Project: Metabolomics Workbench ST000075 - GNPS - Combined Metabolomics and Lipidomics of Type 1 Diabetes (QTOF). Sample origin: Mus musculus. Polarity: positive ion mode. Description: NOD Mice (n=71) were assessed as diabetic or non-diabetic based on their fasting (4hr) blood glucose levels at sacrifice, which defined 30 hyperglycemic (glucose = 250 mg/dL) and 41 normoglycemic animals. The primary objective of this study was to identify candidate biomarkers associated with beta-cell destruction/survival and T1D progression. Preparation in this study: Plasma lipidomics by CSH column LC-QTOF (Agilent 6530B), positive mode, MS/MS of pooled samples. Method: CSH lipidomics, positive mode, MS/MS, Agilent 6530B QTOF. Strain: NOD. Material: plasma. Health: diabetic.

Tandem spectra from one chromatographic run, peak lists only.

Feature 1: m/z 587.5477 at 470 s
strong (>30%): 587.5513
medium (5-30%): 65.9756 277.7087 307.0786 338.7897 404.7905 409.6707
weak (<5%): 52.9131 225.9993 266.9909 301.3368 334.2694 353.4059 427.3648 518.5098 532.9301 548.6942 573.2449

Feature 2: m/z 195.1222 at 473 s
strong (>30%): 42.0321 88.9343 123.9450
medium (5-30%): 89.0257 98.0634 162.1312 180.1436

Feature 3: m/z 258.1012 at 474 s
strong (>30%): 106.0640
medium (5-30%): 56.9414 120.1181 133.0155 158.0802 182.0999 186.0632

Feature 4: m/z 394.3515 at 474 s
strong (>30%): 45.0337 80.9473 117.9566
medium (5-30%): 133.0888 194.0806 365.2973
weak (<5%): 124.9885 188.9689 223.9144 317.0210 341.7231

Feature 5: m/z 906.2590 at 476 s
strong (>30%): 221.0832 281.0481 295.1015 296.0962 341.0214 355.0732 429.0838 430.0917 906.2480
medium (5-30%): 115.8724 266.9887 369.1071 415.0352 427.7395 429.1626 433.6810 503.0908 563.0882

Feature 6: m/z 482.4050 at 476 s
strong (>30%): 89.0603
medium (5-30%): 108.0240 181.8536 195.2422 209.1557 297.8764 367.7711 448.7755
weak (<5%): 343.8902 388.8163 435.3070 477.7003

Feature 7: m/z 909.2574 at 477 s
strong (>30%): 341.0150 355.0742 356.0620 358.0771 359.0565 429.1016 430.0798 431.0965
medium (5-30%): 73.0497 221.0793 223.0775 281.0382 296.1012 357.0571 389.2315 401.9777 505.0848 656.7324

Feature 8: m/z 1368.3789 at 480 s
strong (>30%): 281.0497 341.0208 355.0675 371.0975 429.0857 445.1180 503.1021
medium (5-30%): 150.0364 221.0842 267.0005 297.0876 342.0081 356.0599 370.1166 372.0966 577.1174 958.6202 1111.2897

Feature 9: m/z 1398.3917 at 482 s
strong (>30%): 45.0464
medium (5-30%): 165.9854 169.9084 193.0570 203.8426 301.2871 373.1288 389.6895 391.9837 460.3235 490.3890 543.0973 643.7534 665.8164 697.0863 707.9873 745.1295 1112.0201

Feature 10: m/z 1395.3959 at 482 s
strong (>30%): 45.0443 720.0281
medium (5-30%): 45.0648 342.0102 532.7063 573.9089 634.0693 685.2144 721.8773 726.7965 779.0560 808.2387 916.4255 916.5302 1006.1026 1047.4604 1069.9620 1132.8823

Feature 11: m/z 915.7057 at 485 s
strong (>30%): 347.7068 600.5133 880.7512
medium (5-30%): 112.9860 119.9288 179.7968 245.1618 276.2101 364.8348 404.1993 410.8435 497.1270 583.8994 597.9446 670.2524 743.2654 754.6501 894.3679

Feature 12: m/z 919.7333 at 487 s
strong (>30%): 90.9934 222.2274 323.2703 326.8807 355.0775 639.5045 737.5638 903.6002
medium (5-30%): 93.8570 154.9987 158.2046 207.9140 222.2755 245.2790 332.9981 483.2657 633.4753 720.7176

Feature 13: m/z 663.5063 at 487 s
strong (>30%): 295.0642 304.8192 439.1867 495.2498 663.5150
medium (5-30%): 78.0563 165.8226 204.2117 216.9199 226.9832 250.7336 254.2218 254.2748 434.5048 485.3514 495.3169 597.2726 618.2293

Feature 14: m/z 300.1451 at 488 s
strong (>30%): 106.0670 124.0216 150.0326 300.1457
medium (5-30%): 51.0239 85.9529 92.0483 103.1094 124.0590 184.1128 184.8935 208.0595 209.0007 235.8450 258.1079

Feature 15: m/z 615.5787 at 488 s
strong (>30%): 133.0812 615.5721
medium (5-30%): 92.0111 177.1297 197.8677 220.1912 290.8599 313.6924 363.1234 405.9802 446.7722 504.5705
weak (<5%): 80.9837 288.8538 298.2321 331.2484 353.2333 400.2427

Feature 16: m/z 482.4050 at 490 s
strong (>30%): 45.0358 133.0867 177.1153 210.1862 239.0137
medium (5-30%): 82.8814 125.9473 208.1214 209.0330 210.2220 311.0562 366.1512 370.1973 393.7933 398.1015 404.3037 420.9060 444.7161

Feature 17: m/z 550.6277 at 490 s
strong (>30%): 85.9067 103.0734 120.9306 150.8303 173.2052 177.1163 373.2767 496.2597
medium (5-30%): 76.9667 97.0070 176.0047 196.2396 251.9086 282.7398 379.9874 387.9789 405.0317 517.8300

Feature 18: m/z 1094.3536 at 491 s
strong (>30%): 283.0983 762.5189
medium (5-30%): 135.0605 343.0622 344.0591 345.1097 357.1123 485.8833 578.9000
weak (<5%): 186.0389 493.1658 620.2756

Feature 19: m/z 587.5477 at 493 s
strong (>30%): 587.5412
medium (5-30%): 136.0956 516.5793 564.6285
weak (<5%): 76.0421 96.0646 127.8757 147.0926 152.2014 228.8235 272.1565 294.8661 377.4112 482.4899 498.8995 559.6309

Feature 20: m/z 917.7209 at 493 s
strong (>30%): 132.0888
medium (5-30%): 104.9155 132.1253 177.1994 257.1541 317.2667 390.1444 413.6784 415.8953 424.6858 496.9583 497.0127 625.4345 630.0253 670.1428 803.6702 853.1141 915.7969

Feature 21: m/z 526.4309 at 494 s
strong (>30%): 45.0328 89.0635
medium (5-30%): 54.9591 131.9008 193.9686 221.1356 305.8195 305.8640 327.2017 327.2392 365.0875 401.0206 444.2107 444.2563 445.7502 449.6742 460.0273 469.2633

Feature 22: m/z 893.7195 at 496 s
strong (>30%): 893.7227
medium (5-30%): 64.0606 92.8712 200.2341 239.9115 270.7889 316.3383 377.2715 407.2877 429.0650 521.9716 590.6137 672.7538 689.7224 710.5599 849.5281 857.4791 883.8193

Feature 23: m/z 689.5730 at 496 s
strong (>30%): 89.0638 133.0829 300.8191 461.3678 467.3977 489.3751
medium (5-30%): 60.0677 185.0725 185.8237 321.6919 324.8418 438.4198 461.4245 462.8163 490.0323 505.8232 562.8279 621.8384

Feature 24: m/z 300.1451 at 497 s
strong (>30%): 55.9389 93.0577 106.0650
medium (5-30%): 41.0443 55.9735 56.0074 90.9638 208.0552
weak (<5%): 56.0285 261.7315

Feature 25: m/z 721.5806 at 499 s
strong (>30%): 397.2714 721.5788
medium (5-30%): 347.2793 461.1543 474.1593
weak (<5%): 282.1013 589.8554

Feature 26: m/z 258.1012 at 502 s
strong (>30%): 93.0537 106.0678 240.0755
medium (5-30%): 93.8981 106.1043 106.1399 141.9417 185.0961 186.0555 186.1056 195.1620 222.1987 244.0752

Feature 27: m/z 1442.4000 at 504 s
strong (>30%): 297.0895 355.0684 371.0978 445.1212
medium (5-30%): 147.0584 266.9853 341.0173 356.0737 429.0868 429.6993 447.1334 472.8043 577.4383 593.1566 651.1375 1069.6023 1111.2693 1127.6132

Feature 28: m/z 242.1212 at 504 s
strong (>30%): 93.0556 106.0626 163.0788
medium (5-30%): 44.9792 70.9950 93.0867 107.0641 214.0896
weak (<5%): 163.1241 166.7991 187.0862

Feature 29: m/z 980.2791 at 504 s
strong (>30%): 207.0374 221.0773 281.0497 341.0142 355.0709 429.0774 474.9822 503.1051
medium (5-30%): 73.0421 147.0581 281.8387 295.0991 370.8274 415.0247 430.0931 651.1377 656.0714 980.2809

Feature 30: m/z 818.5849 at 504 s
strong (>30%): 450.2433 818.5936
medium (5-30%): 136.1251 219.2076 369.3459 411.8624 411.9011 491.3517 584.5398 686.5121
weak (<5%): 128.0835 358.0751 370.4541 412.0355 448.9893 450.3287 450.7365 692.6228

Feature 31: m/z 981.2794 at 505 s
strong (>30%): 221.0848 281.0515 282.0523 326.9673 341.0214 355.0668 356.0739 429.0797 430.0919 503.1047
medium (5-30%): 221.1252 222.0879 295.0879 330.8427 416.0334 504.0946 604.5241 981.2699

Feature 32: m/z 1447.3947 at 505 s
strong (>30%): 281.0522 283.0387 355.0722 356.0707 357.0696 370.1068 371.1097 373.1004 374.1114 430.0864 431.0786 447.1292 503.0990 505.1366 1043.8914
medium (5-30%): 73.0476 375.0902 505.0717

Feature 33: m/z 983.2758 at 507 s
strong (>30%): 221.0832 222.0845 341.0194 355.0658 356.0626 430.0872 431.0825 503.0994 506.1140 983.2816
medium (5-30%): 147.0663 209.0190 223.0564 281.0560 429.0889 477.0009 504.1360 506.3265

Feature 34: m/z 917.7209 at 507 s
strong (>30%): 635.4613 917.7209
medium (5-30%): 115.1393 129.0881 142.0709 161.8373 303.9152 359.8730 476.8097 481.6713 600.5135 605.8946 637.4717 805.6492 908.4234
weak (<5%): 161.8842 258.8651 639.5690

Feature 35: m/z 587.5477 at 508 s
strong (>30%): 284.2558 587.5445
medium (5-30%): 305.8614
weak (<5%): 60.9389 76.0635 109.1431 215.9750 246.0172 301.7954 343.2324 379.4058 396.3275 432.1275 492.7443 506.6111 546.9850 575.1575 583.4554

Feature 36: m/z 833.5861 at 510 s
strong (>30%): 128.9171 342.4034 473.7879 833.5787
medium (5-30%): 96.8711 222.0863 232.1280 323.0103 367.7066 434.4196 434.4678 475.5681 541.2405 612.7136 697.8928 732.2664 737.7786 753.8099

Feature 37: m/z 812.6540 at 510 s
strong (>30%): 95.0841 192.1740 197.0802 221.0691 223.0990 237.1523
medium (5-30%): 107.0872 119.0874 133.1022 187.1404 196.9339 199.8301 204.0369 237.7882 285.7686 386.2153 438.9147 482.7599

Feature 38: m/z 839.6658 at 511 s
strong (>30%): 45.0451 121.0995
medium (5-30%): 73.0458 121.1326 149.0500 177.8458 237.1610 265.9276 326.3454 424.8420 445.2433 487.1247 494.9246 588.3431 596.4688 598.5206 705.1661 780.4420

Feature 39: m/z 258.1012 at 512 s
strong (>30%): 41.0397 67.0418 93.0559 106.0663 133.0081 240.0853
medium (5-30%): 67.0677 92.0425 133.0488 133.1447 146.9325 222.0759 240.1336
weak (<5%): 161.1881 165.1500 216.8116

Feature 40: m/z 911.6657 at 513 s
strong (>30%): 79.8799
medium (5-30%): 47.0642 59.0555 117.9367 190.7811 297.8078 369.0995 373.8050 487.9514 521.2068 601.5282 610.1852 649.4291 711.8000 768.0538 822.7026 838.0171 868.0242

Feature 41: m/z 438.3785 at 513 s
strong (>30%): 45.0341
medium (5-30%): 45.0565 89.0545 281.1656 402.9760

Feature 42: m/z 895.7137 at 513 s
strong (>30%): 895.7213
medium (5-30%): 224.0586 277.2177 281.0399 360.0671 381.3400 403.2987 446.2999 448.8720 502.7828 589.8359 642.8761 660.5184 699.1222 746.4653 874.2290
weak (<5%): 456.8413 593.0115

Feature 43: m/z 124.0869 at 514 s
strong (>30%): 42.0343
medium (5-30%): 42.6872 46.4274 62.7216 86.2246 88.1857
weak (<5%): 42.0941 61.9746 67.5197 73.2090 113.8317 115.5724

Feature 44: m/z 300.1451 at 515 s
strong (>30%): 93.0576 106.0637
medium (5-30%): 45.0377 118.9971 165.0404 186.8342 300.1421
weak (<5%): 45.0583 189.0400

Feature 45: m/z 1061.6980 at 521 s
strong (>30%): 1061.6958
medium (5-30%): 68.0161 178.0604 226.9419 253.8266 262.7914 334.0370 348.1354 390.4152 598.7416 601.3223 664.1104 750.6490 776.0034 800.1416 993.9125
weak (<5%): 91.8776 756.4450

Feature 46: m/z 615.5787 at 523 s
strong (>30%): 615.5731
medium (5-30%): 45.9863 71.0864 367.8125 392.0286 474.0746 517.3141 548.2963 573.5511 605.9092
weak (<5%): 63.0096 107.0641 165.0964 185.9643 197.8836 274.9492 288.9030 433.8632

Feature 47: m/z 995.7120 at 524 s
strong (>30%): 489.8147 995.7019
medium (5-30%): 135.0229 154.1424 305.7568 404.1190 502.3539 528.9078 612.7478 667.4869 677.2155 693.4792 706.4483 751.6053 867.6875 907.1787 974.9720 985.7448

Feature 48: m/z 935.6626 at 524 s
strong (>30%): 501.1445 576.7881 805.5455
medium (5-30%): 120.9438 168.8395 188.1642 239.2531 274.2166 305.2684 330.8635 351.2336 351.6913 448.7874 470.0236 560.8413 616.0199 635.1394 694.9081

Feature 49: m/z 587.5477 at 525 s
strong (>30%): 587.5462
medium (5-30%): 409.7621
weak (<5%): 44.9519 163.9567 193.0255 206.2363 291.8123 331.9191 373.8765 417.9889 447.4015 497.4610 526.0971 565.1765 569.0206

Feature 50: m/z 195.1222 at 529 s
strong (>30%): 67.0416 90.9236 120.0576
medium (5-30%): 42.0419 57.9146 67.0860 76.9312 113.8986 145.1556 188.0540
weak (<5%): 90.9975 179.7970

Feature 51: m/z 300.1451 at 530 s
strong (>30%): 93.0559 106.0626 300.1448
medium (5-30%): 87.0732 89.0613 93.1091 106.1412 137.0100 150.0354 180.0244 241.1317 243.0624 244.0350 266.0998
weak (<5%): 42.0206 89.9878 142.9624 231.7785

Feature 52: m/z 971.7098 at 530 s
strong (>30%): 971.7155
medium (5-30%): 85.0667 669.4817
weak (<5%): 60.9972 74.0914 94.8799 157.1159 173.8837 216.0930 549.2990 669.5662 695.6353 780.8920 799.6107 804.5676 877.1719 945.9218 969.5157

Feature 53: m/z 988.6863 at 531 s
strong (>30%): 988.6791
medium (5-30%): 330.6920 499.7054 881.7370
weak (<5%): 95.9801 148.0909 212.9862 314.3780 380.8615 416.0651 420.1644 493.0125 544.2755 613.1741 638.4152 880.6202 885.0661 960.4751

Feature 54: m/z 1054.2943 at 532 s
strong (>30%): 355.0727
medium (5-30%): 221.0839 249.8091 281.0498 341.0315 429.0865 430.0800 869.4231
weak (<5%): 295.0979 369.1257 577.1164

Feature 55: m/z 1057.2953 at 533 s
strong (>30%): 207.0323 209.0170 221.0797 281.0508 283.0452 295.1048 296.0984 342.0086 355.0662 356.0671 357.0702 371.1202 415.0164 431.0902 503.0887 505.1082 834.9776 1057.2950

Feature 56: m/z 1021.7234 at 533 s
strong (>30%): 1021.7281
medium (5-30%): 135.0602 204.2292 418.0841 693.4908 694.4828
weak (<5%): 523.8466 580.3560 634.2126 686.0627 687.2367 696.3765 716.1245 717.4852 721.2956 812.4882 850.1631 997.7494

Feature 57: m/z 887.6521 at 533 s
strong (>30%): 887.6401
medium (5-30%): 133.0379 165.8953 214.0461 453.3835 502.5982 506.6682 574.2104 593.8882
weak (<5%): 244.8764 441.0579 530.2243 533.1295 540.1375 732.2046 756.9207 782.2881 842.9600

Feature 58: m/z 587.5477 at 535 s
strong (>30%): 587.5441
medium (5-30%): 90.9814 235.1050 412.4945 536.2761
weak (<5%): 49.9798 131.1306 159.1443 183.8384 193.2157 224.9731 282.0814 328.8084 329.8300 435.1207 467.4348 473.3919 520.9196

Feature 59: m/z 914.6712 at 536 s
strong (>30%): 914.6608
medium (5-30%): 141.0255 264.8333 617.4726 879.7465
weak (<5%): 100.0683 166.8748 182.0992 270.0660 393.0699 414.2273 449.4568 550.1873 592.0477 595.2061 601.5358 617.5437 672.9261

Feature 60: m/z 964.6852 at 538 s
strong (>30%): 964.6866
weak (<5%): 187.2357 195.9814 322.2276 332.1917 369.6766 452.7385 476.2480 518.1579 649.6393 745.5687 807.6478 807.7175 816.8327 837.0500 876.3104 957.9365 960.8848

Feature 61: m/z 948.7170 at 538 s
strong (>30%): 948.7121
medium (5-30%): 371.4392 619.4419
weak (<5%): 162.1313 263.2378 335.2519 488.7329 601.2830 601.3314 619.9620 632.5034 665.2205 667.4298 669.4792 669.5386 670.4750 846.1483 881.8043

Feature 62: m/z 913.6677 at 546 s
strong (>30%): 201.0027 216.9154 426.4629 486.9206 559.2744 773.1376 793.2650 910.4818
medium (5-30%): 170.1856 284.1399 457.6649 521.2866 569.5405 606.6300 708.6940 743.1766 771.0830 784.2015

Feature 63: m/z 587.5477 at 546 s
strong (>30%): 587.5483
medium (5-30%): 158.0721 219.0998 250.9614 352.3079 356.2084 420.9071 581.9037
weak (<5%): 66.0643 239.9999 242.1317 264.2080 292.1693 310.0843 319.3062 437.0014 527.4017 558.2735

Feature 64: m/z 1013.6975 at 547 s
strong (>30%): 1013.6913
medium (5-30%): 295.2309 558.7627 738.8543 973.5969
weak (<5%): 198.8626 292.3313 434.1199 608.6266 648.5854 663.8734 753.1200 807.8455 825.4747 901.2708 921.8734 922.9909 999.3345

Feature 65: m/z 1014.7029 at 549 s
strong (>30%): 427.2229 1014.6971
medium (5-30%): 100.9412 139.8553 161.9184 276.2270 429.9639 430.0294 469.4139 564.6852 575.3726 596.2673 615.9756 654.6564 742.8286 757.5543 768.8048 1007.8152

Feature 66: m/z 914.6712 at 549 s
strong (>30%): 467.7736 613.3435 914.6821
medium (5-30%): 117.1584 128.9953 280.0225 304.7319 321.2699 373.0626 393.2070 422.7704 579.3845 599.5271 607.2947 613.4274 637.0237 637.0811 843.4150

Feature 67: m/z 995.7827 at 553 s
strong (>30%): 45.0460 649.5104
medium (5-30%): 43.0527 45.0668 58.9264 121.0974 145.1052 164.1558 204.1864 221.0850 295.1148 369.1153 417.2718 647.4903 647.6666 651.4740 697.5297 698.4971

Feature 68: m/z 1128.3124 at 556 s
strong (>30%): 221.0822 281.0505 355.0697 429.0854
medium (5-30%): 147.0621 207.0304 295.1022 341.0164 369.1183 370.1104 397.8298 415.0255 430.0741 463.0148 975.9751 1111.3269

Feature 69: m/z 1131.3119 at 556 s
strong (>30%): 147.0684 221.0845 266.9976 281.0543 283.0527 355.0647 356.0661 357.0577 369.1197 429.0960 430.0855 431.0886 1131.3218
medium (5-30%): 224.0729 282.0413 341.0235 342.0177 503.1046

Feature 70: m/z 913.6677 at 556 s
strong (>30%): 913.6713
medium (5-30%): 55.0496 105.9093 180.9544 400.2828 561.1680 662.6695
weak (<5%): 47.0268 127.9992 189.1112 244.3088 403.9335 423.4081 527.7456 530.8379 545.8039 620.4592 860.0057

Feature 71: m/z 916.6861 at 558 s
strong (>30%): 916.6846
weak (<5%): 45.0425 93.0651 158.9499 230.8335 271.0958 372.3907 534.4171 562.0259 587.7977 596.9168 615.4830 615.5910 617.5072 661.8032 664.7328 884.4530

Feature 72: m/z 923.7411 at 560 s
strong (>30%): 45.0451
medium (5-30%): 566.9711 645.4476 716.7751
weak (<5%): 677.9769

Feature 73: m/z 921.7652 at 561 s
strong (>30%): 45.0453
medium (5-30%): 921.7733
weak (<5%): 339.2847

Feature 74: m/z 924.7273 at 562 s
strong (>30%): 45.0445 190.1463 207.9162 281.0556 351.2252 399.9608 425.4229 429.0773 573.4909 595.4495 644.4648 669.4796
medium (5-30%): 121.1017 404.7293 410.6994 531.1552 771.8519 816.4222
